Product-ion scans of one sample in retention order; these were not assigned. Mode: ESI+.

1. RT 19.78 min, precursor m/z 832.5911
104.1074 -> I=17,
132.1026 -> I=10,
184.0737 -> I=100,
786.5513 -> I=7,
832.5906 -> I=35

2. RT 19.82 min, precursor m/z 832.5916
104.1069 -> I=27,
184.0733 -> I=100,
348.1651 -> I=2,
786.5499 -> I=9,
832.5895 -> I=45

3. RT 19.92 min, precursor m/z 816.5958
104.1071 -> I=58,
132.1019 -> I=22,
184.0729 -> I=100,
814.5719 -> I=29,
816.5951 -> I=71

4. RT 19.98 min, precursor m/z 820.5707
104.1069 -> I=35,
132.1017 -> I=11,
184.0731 -> I=100,
818.6008 -> I=5,
820.5698 -> I=27

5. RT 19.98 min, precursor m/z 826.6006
104.1071 -> I=27,
184.0731 -> I=100,
823.6382 -> I=9,
824.6376 -> I=5,
826.6011 -> I=38

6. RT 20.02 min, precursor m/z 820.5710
104.1070 -> I=37,
132.1019 -> I=13,
184.0733 -> I=100,
818.6020 -> I=6,
820.5697 -> I=31

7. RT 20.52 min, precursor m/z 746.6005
104.1072 -> I=25,
132.1022 -> I=7,
184.0734 -> I=100,
744.5859 -> I=3

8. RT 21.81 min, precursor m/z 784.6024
86.0963 -> I=3,
184.0735 -> I=100,
236.1486 -> I=7,
784.6019 -> I=23

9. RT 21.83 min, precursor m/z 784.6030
86.0963 -> I=4,
184.0734 -> I=100,
236.1498 -> I=4,
784.6016 -> I=24

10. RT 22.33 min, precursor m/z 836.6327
124.9993 -> I=3,
184.0727 -> I=100,
522.3771 -> I=13,
834.5951 -> I=12,
836.6349 -> I=51

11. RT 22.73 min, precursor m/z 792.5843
86.0968 -> I=5,
184.0737 -> I=100,
790.5714 -> I=8,
792.5889 -> I=11

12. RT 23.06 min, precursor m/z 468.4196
83.0857 -> I=12,
97.1017 -> I=13,
109.1016 -> I=3,
468.4207 -> I=100

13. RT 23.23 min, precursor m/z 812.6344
184.0736 -> I=100,
524.3964 -> I=6,
810.6024 -> I=10,
812.6392 -> I=23

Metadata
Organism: Orbicella faveolata
Acquired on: impact II
Preparation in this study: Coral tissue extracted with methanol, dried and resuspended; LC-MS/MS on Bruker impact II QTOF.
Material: coral tissue extract
Setting: Looe
Time: Summer
Health: healthy (SCTLD absent)
Dataset: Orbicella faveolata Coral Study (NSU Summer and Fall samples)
